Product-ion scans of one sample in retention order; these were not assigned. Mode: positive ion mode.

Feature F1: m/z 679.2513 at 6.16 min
ms2 = [(191.1189, 5), (245.0846, 5), (337.1037, 34), (337.1968, 7), (338.1092, 12), (339.1725, 5), (365.1342, 100), (366.1358, 34), (367.1483, 5), (462.2579, 5)]

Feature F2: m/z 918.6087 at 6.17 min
ms2 = [(229.9219, 43), (319.9326, 63), (321.9278, 53), (341.9388, 42), (433.9395, 42), (454.9453, 40), (545.9565, 44), (565.9590, 39), (677.9759, 80), (789.9883, 100)]

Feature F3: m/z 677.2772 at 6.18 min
ms2 = [(107.0890, 4), (227.2002, 4), (337.1044, 16), (338.1049, 8), (338.2031, 3), (365.1364, 100), (366.1364, 21), (367.1465, 3)]

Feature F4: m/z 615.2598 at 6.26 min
ms2 = [(227.1988, 10), (262.0549, 5), (334.1516, 5), (335.1260, 7), (337.1037, 100), (338.1084, 33), (339.1107, 9), (437.2079, 8), (466.2163, 6), (475.1882, 5)]

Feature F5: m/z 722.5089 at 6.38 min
ms2 = [(212.0747, 8), (247.2043, 10), (320.7702, 9), (363.2576, 8), (365.1324, 17), (379.1521, 40), (380.1537, 20), (668.2563, 9), (705.4855, 21), (722.5057, 100)]

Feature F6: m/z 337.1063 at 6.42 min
ms2 = [(105.0720, 7), (111.0736, 5), (135.1217, 5), (209.1060, 6), (230.8708, 4), (232.0079, 5), (283.8880, 7), (318.8716, 5), (335.1798, 7), (337.1057, 100)]

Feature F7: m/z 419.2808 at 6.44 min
ms2 = [(105.0344, 66), (163.0748, 100), (165.0874, 35), (232.1258, 35), (239.1536, 47), (303.0157, 43), (327.8484, 37), (356.8929, 35), (397.2575, 63), (399.8892, 35)]

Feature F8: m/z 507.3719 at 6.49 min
ms2 = [(133.0862, 28), (221.1358, 12), (414.7553, 13), (498.8556, 77), (499.3549, 33), (501.3309, 34), (501.8357, 23), (505.2906, 14), (505.8625, 37), (507.3671, 100)]

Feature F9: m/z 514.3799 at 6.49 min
ms2 = [(365.1361, 13), (417.2370, 15), (495.3865, 13), (505.8595, 42), (506.3589, 12), (506.8654, 17), (508.3416, 24), (512.3307, 36), (512.8328, 13), (514.3733, 100)]

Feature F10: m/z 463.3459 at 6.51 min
ms2 = [(133.0847, 24), (370.7385, 29), (373.2151, 27), (454.8292, 100), (455.3285, 65), (455.8337, 20), (457.3054, 49), (457.8047, 18), (461.8365, 40), (463.3430, 81)]

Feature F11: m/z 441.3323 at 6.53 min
ms2 = [(133.0856, 55), (351.1970, 45), (421.3491, 54), (422.3553, 20), (432.8173, 78), (433.3112, 94), (433.8187, 29), (435.2930, 100), (435.7939, 37), (439.3835, 18)]

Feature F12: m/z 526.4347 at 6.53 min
ms2 = [(177.1149, 18), (189.0412, 16), (221.1410, 16), (327.1997, 31), (507.4029, 22), (508.4037, 14), (509.4002, 100), (510.4042, 18), (511.3981, 19), (526.4292, 99)]

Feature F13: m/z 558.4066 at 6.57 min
ms2 = [(131.0689, 6), (133.0860, 10), (177.1091, 6), (531.1133, 6), (539.4142, 5), (549.8913, 22), (550.3903, 11), (552.3685, 10), (556.4493, 8), (558.4033, 100)]

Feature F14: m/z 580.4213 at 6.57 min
ms2 = [(133.0853, 17), (155.1032, 8), (316.6920, 8), (361.1282, 10), (459.1873, 7), (483.2227, 7), (571.9022, 9), (572.4103, 7), (578.4326, 12), (580.4151, 100)]

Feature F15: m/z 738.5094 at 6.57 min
ms2 = [(131.0780, 20), (230.1613, 20), (331.2124, 20), (396.7985, 18), (637.8427, 22), (644.4999, 21), (707.5995, 18), (730.0239, 19), (736.9891, 27), (738.5089, 100)]

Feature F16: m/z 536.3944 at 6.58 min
ms2 = [(133.0876, 24), (239.2466, 9), (436.7728, 10), (527.8751, 41), (528.3813, 27), (528.8825, 21), (529.3706, 9), (530.3529, 19), (530.8530, 12), (536.3902, 100)]

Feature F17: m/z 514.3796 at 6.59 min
ms2 = [(133.0852, 17), (406.2433, 18), (417.2328, 15), (505.8588, 43), (506.3630, 35), (506.8646, 14), (508.3437, 27), (508.8428, 20), (512.4152, 15), (514.3745, 100)]

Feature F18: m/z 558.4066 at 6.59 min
ms2 = [(133.0845, 13), (177.1117, 8), (371.2295, 9), (539.4125, 13), (540.4176, 7), (549.8848, 18), (550.3903, 8), (550.8936, 9), (556.4413, 100), (558.4059, 57)]

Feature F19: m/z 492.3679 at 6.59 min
ms2 = [(117.0933, 12), (133.0867, 14), (392.7524, 23), (395.2298, 13), (483.8495, 93), (484.3488, 97), (484.8534, 15), (486.3253, 41), (486.8273, 33), (492.3640, 100)]

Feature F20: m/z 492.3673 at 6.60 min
ms2 = [(133.0838, 17), (392.7459, 13), (395.7348, 9), (475.3289, 8), (483.8502, 72), (484.3485, 39), (484.8505, 22), (486.3282, 32), (486.8245, 20), (492.3628, 100)]

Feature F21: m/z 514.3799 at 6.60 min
ms2 = [(133.0848, 18), (327.1990, 6), (495.3858, 25), (496.3947, 10), (505.8643, 32), (506.3610, 8), (506.8651, 6), (508.3382, 8), (512.4154, 100), (514.3773, 42)]

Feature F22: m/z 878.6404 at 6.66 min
ms2 = [(117.0912, 5), (267.1875, 5), (545.3657, 5), (781.5231, 8), (795.5417, 11), (861.6104, 8), (862.6151, 8), (862.6381, 8), (872.0686, 5), (878.6405, 100)]

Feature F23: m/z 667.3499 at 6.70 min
ms2 = [(250.8010, 6), (325.1995, 39), (326.1978, 10), (365.1358, 55), (366.1397, 10), (406.7649, 5), (663.4616, 44), (664.4689, 100), (664.6759, 7), (665.4694, 33)]

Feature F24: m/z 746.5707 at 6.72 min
ms2 = [(133.0851, 6), (221.1384, 4), (269.7252, 3), (284.1696, 3), (529.3096, 4), (546.6015, 3), (547.3290, 4), (729.5361, 20), (730.5426, 5), (746.5613, 100)]

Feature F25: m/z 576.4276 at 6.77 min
ms2 = [(105.0740, 41), (110.9730, 45), (193.1224, 47), (267.1257, 41), (283.2694, 57), (337.1085, 100), (487.0145, 45), (505.2948, 41), (547.1404, 41), (572.3940, 43)]

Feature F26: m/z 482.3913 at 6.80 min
ms2 = [(133.0857, 28), (177.1122, 19), (183.2096, 7), (221.1364, 5), (239.1464, 15), (283.1735, 85), (284.1785, 9), (465.3782, 100), (466.3838, 27), (467.3812, 7)]

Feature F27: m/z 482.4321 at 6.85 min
ms2 = [(133.0860, 12), (177.1106, 19), (183.2097, 9), (195.1256, 4), (221.1384, 4), (283.1750, 100), (284.1764, 14), (399.3117, 4), (465.3781, 75), (466.3795, 20)]

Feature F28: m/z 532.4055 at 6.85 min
ms2 = [(166.9461, 92), (169.0695, 100), (172.1207, 87), (227.2027, 83), (255.1427, 92), (324.1654, 92), (417.9235, 96), (515.5087, 96), (517.3611, 92), (529.2772, 87)]

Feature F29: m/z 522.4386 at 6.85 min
ms2 = [(133.0849, 26), (145.1226, 24), (146.1245, 6), (177.1120, 23), (217.1836, 9), (221.1402, 9), (283.1769, 9), (289.2304, 8), (327.2002, 63), (509.4039, 100)]

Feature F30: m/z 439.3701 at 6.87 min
ms2 = [(127.1503, 5), (133.0853, 28), (151.0943, 7), (177.1125, 7), (195.1238, 6), (239.1489, 100), (240.1503, 30), (271.2615, 5), (421.3516, 68), (422.3524, 24)]

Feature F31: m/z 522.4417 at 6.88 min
ms2 = [(133.0846, 10), (145.1224, 24), (177.1109, 10), (217.1818, 11), (221.1422, 14), (265.1678, 9), (271.2607, 11), (315.2881, 17), (327.2013, 53), (509.4023, 100)]

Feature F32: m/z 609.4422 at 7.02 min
ms2 = [(117.0934, 14), (133.0868, 16), (134.0901, 11), (510.4135, 11), (526.4296, 24), (527.4388, 19), (531.3834, 66), (532.3885, 10), (601.4174, 17), (609.4394, 100)]

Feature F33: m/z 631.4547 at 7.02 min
ms2 = [(99.0472, 27), (177.1099, 35), (261.1138, 28), (262.1118, 36), (308.2158, 24), (365.1295, 31), (507.1947, 33), (553.4330, 78), (604.2192, 26), (629.2368, 100)]

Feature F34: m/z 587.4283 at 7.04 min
ms2 = [(177.1108, 7), (221.1335, 10), (261.1071, 7), (578.9066, 15), (578.9468, 9), (579.4095, 24), (579.9178, 13), (584.4697, 7), (585.4153, 8), (587.4222, 100)]

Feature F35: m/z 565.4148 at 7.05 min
ms2 = [(124.0790, 6), (133.0839, 7), (311.2478, 5), (443.2913, 6), (462.3822, 5), (556.8975, 24), (557.4020, 10), (559.3813, 10), (559.8679, 7), (565.4090, 100)]

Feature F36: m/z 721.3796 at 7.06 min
ms2 = [(177.1150, 12), (195.0657, 9), (309.1272, 18), (601.4319, 50), (602.4297, 12), (603.4203, 12), (634.3325, 12), (642.4868, 18), (712.4468, 10), (721.3762, 100)]

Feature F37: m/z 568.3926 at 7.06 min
ms2 = [(329.2991, 13), (519.8403, 17), (556.9009, 17), (557.4023, 28), (557.9044, 19), (559.3789, 37), (565.4106, 100), (565.9059, 41), (566.4135, 55), (568.3898, 87)]

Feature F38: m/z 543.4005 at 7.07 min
ms2 = [(133.0857, 15), (177.1119, 8), (329.3012, 6), (497.3125, 13), (534.8853, 43), (535.3828, 23), (535.8880, 12), (537.3597, 14), (537.8630, 11), (543.3974, 100)]

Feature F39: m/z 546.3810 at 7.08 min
ms2 = [(177.1118, 14), (494.8417, 16), (534.8812, 44), (535.3905, 35), (537.3625, 15), (538.3694, 24), (543.3959, 86), (543.8981, 64), (544.3957, 50), (546.3771, 100)]

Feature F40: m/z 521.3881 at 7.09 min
ms2 = [(133.0856, 14), (414.7645, 12), (472.8266, 14), (473.3423, 8), (473.8288, 8), (512.8716, 49), (513.3694, 34), (514.3671, 9), (515.3490, 20), (521.3855, 100)]

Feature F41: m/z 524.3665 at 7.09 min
ms2 = [(512.8695, 92), (513.3706, 73), (513.8750, 35), (515.3503, 52), (515.8561, 34), (516.3604, 35), (521.3862, 100), (521.8881, 93), (522.3820, 67), (524.3625, 94)]

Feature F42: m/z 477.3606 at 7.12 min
ms2 = [(133.0864, 32), (370.7316, 25), (373.2074, 11), (468.8457, 100), (469.3449, 46), (469.8489, 13), (470.3399, 11), (471.3207, 35), (471.8274, 22), (477.3572, 66)]

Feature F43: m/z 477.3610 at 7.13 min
ms2 = [(277.1418, 7), (362.2215, 8), (371.2418, 7), (468.8457, 100), (469.3455, 61), (469.8508, 27), (471.3223, 52), (471.8218, 26), (472.3281, 11), (477.3575, 67)]

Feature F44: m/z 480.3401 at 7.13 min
ms2 = [(133.0843, 24), (274.1765, 22), (468.8475, 100), (469.3504, 82), (469.8430, 36), (471.3214, 98), (471.8268, 48), (477.3547, 51), (477.8605, 32), (480.3353, 99)]

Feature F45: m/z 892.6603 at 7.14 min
ms2 = [(221.1364, 5), (265.1667, 4), (313.9523, 5), (365.1434, 7), (688.9960, 5), (733.1696, 5), (786.0117, 5), (875.6282, 18), (877.6315, 5), (892.6539, 100)]

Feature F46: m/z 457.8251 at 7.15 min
ms2 = [(199.1231, 22), (446.8304, 95), (447.3344, 64), (447.8328, 24), (449.3064, 92), (449.8110, 41), (450.3105, 24), (455.3453, 32), (455.8461, 36), (457.8241, 100)]

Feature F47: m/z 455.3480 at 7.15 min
ms2 = [(133.0893, 17), (348.7228, 17), (351.1976, 17), (446.8300, 100), (447.3279, 47), (447.8345, 27), (449.3108, 49), (449.8099, 25), (450.3046, 23), (455.3476, 28)]

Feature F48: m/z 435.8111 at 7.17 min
ms2 = [(133.0853, 26), (318.6989, 21), (329.1879, 41), (424.8174, 41), (425.3159, 25), (425.8154, 30), (427.2987, 100), (427.7997, 50), (428.3078, 19), (435.8067, 58)]

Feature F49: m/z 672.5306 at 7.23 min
ms2 = [(177.1139, 8), (264.1576, 9), (283.2639, 9), (285.2796, 11), (329.3065, 12), (330.3047, 10), (655.4954, 27), (656.5236, 12), (657.5104, 9), (672.5280, 100)]

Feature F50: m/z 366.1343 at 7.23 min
ms2 = [(107.9714, 13), (283.1583, 11), (323.2105, 13), (366.1392, 100)]

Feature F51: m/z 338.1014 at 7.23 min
ms2 = [(221.9828, 17), (295.0434, 17), (338.1045, 100)]

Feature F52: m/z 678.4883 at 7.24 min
ms2 = [(286.6889, 6), (329.2146, 7), (337.1046, 14), (338.1095, 7), (365.1361, 33), (366.1407, 10), (634.8287, 6), (674.5374, 18), (675.5293, 13), (678.4843, 100)]

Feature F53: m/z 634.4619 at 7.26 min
ms2 = [(199.1030, 9), (221.1394, 8), (274.1448, 10), (365.1436, 8), (393.8299, 8), (460.2900, 9), (460.6740, 8), (489.0969, 9), (631.5148, 9), (634.4579, 100)]

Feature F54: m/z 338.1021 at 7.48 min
ms2 = [(272.8982, 20), (291.2307, 19), (338.1061, 100)]

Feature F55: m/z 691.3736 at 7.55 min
ms2 = [(239.0867, 31), (278.2085, 31), (337.1145, 32), (365.1379, 36), (512.6779, 32), (571.4205, 100), (572.4088, 32), (575.3947, 34), (611.4582, 31), (689.4849, 37)]

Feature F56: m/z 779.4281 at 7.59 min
ms2 = [(175.1387, 9), (387.2876, 8), (659.4755, 27), (660.4656, 27), (677.4866, 9), (679.4951, 8), (699.5262, 9), (749.8658, 8), (776.4333, 11), (779.4193, 100)]

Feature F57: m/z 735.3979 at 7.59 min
ms2 = [(117.0890, 8), (125.9350, 7), (221.1481, 10), (283.1113, 9), (329.2504, 9), (615.4459, 23), (616.4451, 19), (617.4510, 11), (634.4379, 8), (735.3955, 100)]

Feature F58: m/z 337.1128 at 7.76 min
ms2 = [(256.9530, 84), (269.8623, 74), (335.1790, 100), (335.2190, 81)]

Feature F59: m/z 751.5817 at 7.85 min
ms2 = [(115.1070, 8), (117.0899, 12), (440.9401, 6), (445.3304, 6), (469.9283, 6), (563.3826, 6), (747.0536, 6), (749.4047, 8), (749.5400, 100), (749.7623, 6)]

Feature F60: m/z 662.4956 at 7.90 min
ms2 = [(145.1214, 80), (146.1253, 18), (239.2347, 18), (330.8330, 17), (333.2893, 17), (337.1201, 38), (359.3506, 17), (621.2372, 19), (659.5396, 24), (662.4957, 100)]

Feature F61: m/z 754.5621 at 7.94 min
ms2 = [(115.1135, 13), (117.0916, 14), (173.1555, 16), (233.1762, 20), (356.7883, 12), (743.0496, 17), (751.5767, 76), (752.0770, 100), (752.5762, 35), (754.5528, 72)]

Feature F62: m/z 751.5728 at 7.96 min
ms2 = [(117.0893, 7), (118.0980, 7), (173.1549, 19), (365.1534, 7), (498.8400, 8), (590.5059, 7), (592.6917, 7), (610.7605, 8), (749.5394, 11), (751.5694, 100)]

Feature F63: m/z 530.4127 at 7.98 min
ms2 = [(153.0524, 26), (158.9674, 27), (228.9864, 29), (320.8665, 25), (338.2874, 29), (414.2940, 25), (418.8388, 35), (444.8147, 27), (528.2534, 29), (530.4120, 100)]

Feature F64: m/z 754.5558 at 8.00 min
ms2 = [(108.0851, 11), (173.1539, 16), (233.1685, 16), (365.1390, 17), (687.4786, 10), (743.0439, 17), (751.5775, 100), (752.0781, 78), (752.5803, 38), (754.5520, 60)]

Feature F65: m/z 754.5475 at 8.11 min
ms2 = [(173.1494, 21), (175.1307, 12), (270.1986, 11), (617.3373, 10), (743.0593, 14), (751.5714, 71), (751.7123, 10), (752.0755, 100), (752.5732, 86), (754.5469, 78)]

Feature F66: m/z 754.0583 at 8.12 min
ms2 = [(115.1112, 29), (173.1521, 21), (175.0992, 13), (176.1426, 15), (231.1957, 16), (365.1460, 15), (395.3075, 12), (746.0541, 15), (751.5694, 99), (752.0690, 100)]

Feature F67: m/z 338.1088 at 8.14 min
ms2 = [(107.9693, 15), (144.0870, 18), (170.9621, 16), (278.2418, 16), (305.2072, 18), (338.1048, 100)]

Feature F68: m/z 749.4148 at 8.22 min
ms2 = [(115.1117, 18), (117.0919, 25), (173.1515, 18), (175.1308, 16), (243.1764, 16), (250.2001, 21), (269.7204, 17), (301.2151, 15), (328.2626, 17), (749.4110, 100)]

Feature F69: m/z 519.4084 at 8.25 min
ms2 = [(115.1132, 17), (173.1526, 31), (231.1930, 13), (510.8894, 100), (511.3915, 40), (511.8922, 31), (513.3708, 26), (513.8693, 19), (514.3640, 17), (519.4032, 45)]

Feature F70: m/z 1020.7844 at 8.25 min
ms2 = [(145.0983, 5), (173.1532, 5), (174.1666, 5), (231.1995, 7), (249.2043, 5), (365.2841, 5), (405.3097, 6), (417.2860, 5), (424.9276, 5), (1020.7770, 100)]

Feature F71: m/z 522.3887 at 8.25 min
ms2 = [(115.1122, 32), (214.1538, 34), (510.8907, 70), (511.3985, 87), (513.3690, 80), (513.8708, 44), (514.3718, 41), (519.4047, 33), (519.9039, 78), (522.3913, 100)]

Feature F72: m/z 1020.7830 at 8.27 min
ms2 = [(115.1128, 3), (117.0913, 3), (141.1193, 2), (231.1914, 4), (289.2402, 4), (307.2355, 2), (309.1447, 2), (539.4111, 3), (1003.7473, 4), (1020.7754, 100)]

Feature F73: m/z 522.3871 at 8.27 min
ms2 = [(173.1526, 52), (231.1917, 39), (510.8904, 81), (511.3953, 66), (511.8937, 46), (513.3659, 92), (513.8722, 68), (519.4011, 61), (519.9025, 21), (522.3851, 100)]

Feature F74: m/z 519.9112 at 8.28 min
ms2 = [(115.1116, 27), (173.1529, 22), (243.1747, 26), (269.7208, 15), (510.8933, 100), (511.3977, 49), (511.8936, 15), (513.3678, 37), (513.8735, 20), (519.9067, 34)]

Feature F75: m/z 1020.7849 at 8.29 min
ms2 = [(173.1530, 5), (231.1972, 7), (233.1679, 4), (278.1654, 3), (289.2313, 5), (292.2292, 3), (347.2833, 3), (532.6169, 3), (1003.7567, 4), (1020.7741, 100)]

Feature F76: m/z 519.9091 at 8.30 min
ms2 = [(115.1106, 19), (173.1551, 24), (233.1727, 27), (299.2429, 18), (510.8936, 100), (511.3951, 50), (511.8904, 19), (513.3669, 19), (513.8719, 26), (519.9042, 39)]

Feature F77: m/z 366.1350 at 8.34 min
ms2 = [(129.9853, 100), (243.0935, 67), (281.1277, 92)]

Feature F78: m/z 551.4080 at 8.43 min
ms2 = [(173.1518, 28), (539.9191, 38), (540.4100, 58), (540.9147, 41), (542.3913, 49), (542.8793, 29), (548.4244, 58), (548.9280, 66), (549.4294, 100), (551.4089, 70)]

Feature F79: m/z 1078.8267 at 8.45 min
ms2 = [(117.0912, 8), (231.1967, 7), (340.8666, 8), (388.2509, 9), (490.3462, 9), (541.3939, 8), (580.4517, 7), (942.9572, 8), (1063.7797, 5), (1078.8210, 100)]

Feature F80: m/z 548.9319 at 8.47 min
ms2 = [(115.1120, 29), (173.1537, 46), (231.1945, 30), (327.7574, 13), (539.9139, 95), (540.4150, 74), (540.9145, 34), (542.3909, 20), (542.8923, 18), (548.9276, 100)]

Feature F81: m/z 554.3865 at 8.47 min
ms2 = [(330.7433, 27), (542.3901, 36), (542.8951, 49), (543.3987, 16), (543.8953, 17), (550.8995, 96), (551.4037, 100), (551.9076, 76), (552.4066, 29), (554.3830, 52)]

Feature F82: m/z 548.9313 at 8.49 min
ms2 = [(115.1103, 19), (173.1534, 29), (269.7174, 20), (272.1949, 15), (539.9133, 100), (540.4143, 68), (540.9163, 15), (542.3898, 30), (542.8918, 15), (548.9283, 57)]

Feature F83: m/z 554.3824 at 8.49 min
ms2 = [(173.1534, 25), (301.2171, 21), (542.8907, 28), (543.3876, 39), (543.8962, 17), (550.9025, 60), (551.4018, 100), (551.9083, 69), (552.4122, 19), (554.3871, 42)]

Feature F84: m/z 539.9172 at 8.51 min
ms2 = [(115.1111, 37), (117.0904, 20), (173.1537, 100), (174.1541, 24), (203.1613, 25), (231.1958, 46), (291.2170, 20), (298.7449, 22), (327.7633, 21), (539.9123, 67)]

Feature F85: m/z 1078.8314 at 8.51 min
ms2 = [(115.1116, 92), (173.1526, 100), (175.1070, 67), (231.1979, 78), (233.2054, 56), (252.8707, 53), (289.2304, 42), (365.1409, 64), (783.2320, 56), (1061.7966, 53)]

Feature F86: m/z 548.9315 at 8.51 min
ms2 = [(115.1123, 23), (173.1532, 60), (231.1957, 22), (269.7220, 21), (539.9117, 57), (540.4142, 100), (540.9133, 28), (542.3880, 33), (542.8893, 33), (548.9277, 93)]

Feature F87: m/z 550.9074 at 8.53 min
ms2 = [(115.1114, 15), (117.0902, 15), (539.9118, 45), (540.4117, 37), (540.9169, 21), (542.3957, 29), (542.8867, 19), (548.4268, 56), (548.9251, 61), (550.9031, 100)]

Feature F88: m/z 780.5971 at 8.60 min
ms2 = [(115.0712, 10), (115.1120, 28), (117.0889, 11), (173.1552, 17), (175.1394, 15), (233.1735, 10), (366.1409, 10), (773.0807, 11), (775.5504, 13), (780.5984, 100)]

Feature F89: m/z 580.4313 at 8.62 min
ms2 = [(214.1471, 18), (233.1744, 16), (568.9321, 24), (569.4330, 48), (571.4130, 23), (571.9086, 22), (577.4506, 66), (577.9500, 97), (578.4510, 37), (580.4262, 100)]

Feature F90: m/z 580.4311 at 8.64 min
ms2 = [(231.1941, 12), (568.9346, 33), (569.4359, 29), (569.9383, 11), (571.4136, 28), (571.9163, 13), (577.4490, 67), (577.9484, 77), (578.4529, 32), (580.4265, 100)]

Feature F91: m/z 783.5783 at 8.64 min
ms2 = [(115.1112, 8), (117.0889, 13), (173.1540, 28), (175.1309, 7), (233.1724, 12), (327.7659, 9), (780.5985, 60), (781.0991, 100), (781.5958, 25), (783.5720, 51)]

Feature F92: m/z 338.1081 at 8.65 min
ms2 = [(162.1213, 16), (279.2642, 16), (319.2908, 16), (331.2088, 18), (338.1081, 100)]

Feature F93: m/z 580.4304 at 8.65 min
ms2 = [(115.1103, 22), (173.1526, 26), (568.9321, 40), (569.4374, 47), (571.4130, 23), (571.9128, 22), (577.4468, 78), (577.9488, 72), (578.4503, 47), (580.4271, 100)]

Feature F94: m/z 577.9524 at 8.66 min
ms2 = [(115.1113, 14), (173.1534, 31), (233.1730, 14), (568.9322, 72), (569.4344, 38), (569.9374, 23), (570.4357, 12), (571.4116, 24), (571.9133, 19), (577.9486, 100)]

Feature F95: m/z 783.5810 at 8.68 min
ms2 = [(115.1114, 18), (117.0897, 12), (173.1528, 15), (174.1581, 7), (233.1730, 9), (243.1838, 7), (780.5941, 81), (781.0947, 100), (781.5958, 55), (783.5731, 73)]

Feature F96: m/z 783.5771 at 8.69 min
ms2 = [(115.1121, 15), (117.0904, 5), (173.1524, 13), (175.1322, 13), (231.1935, 10), (503.3529, 5), (780.5927, 100), (781.0938, 97), (781.5947, 53), (783.5714, 80)]

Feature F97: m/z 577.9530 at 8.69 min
ms2 = [(115.1112, 11), (173.1522, 33), (231.1945, 11), (269.7185, 17), (568.9357, 48), (569.4347, 58), (569.9385, 16), (571.4086, 19), (571.9097, 11), (577.9498, 100)]

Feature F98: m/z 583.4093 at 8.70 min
ms2 = [(173.1534, 25), (571.4011, 25), (571.9128, 24), (572.4108, 21), (572.9290, 19), (579.9196, 96), (580.4240, 100), (580.9286, 89), (581.4275, 32), (583.4069, 51)]

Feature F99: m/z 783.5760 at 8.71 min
ms2 = [(115.1113, 9), (117.0906, 13), (173.1531, 19), (231.1922, 6), (233.1774, 8), (772.5791, 8), (780.5948, 100), (781.0956, 94), (781.5977, 59), (783.5743, 77)]

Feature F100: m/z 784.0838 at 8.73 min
ms2 = [(115.1114, 18), (116.1143, 11), (117.0917, 17), (173.1515, 22), (365.1338, 10), (772.0731, 11), (780.5931, 77), (781.0958, 100), (781.5946, 61), (782.0959, 43)]

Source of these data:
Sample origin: Homo sapiens
Mass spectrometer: maXis
Sample: material: skin swab
Project: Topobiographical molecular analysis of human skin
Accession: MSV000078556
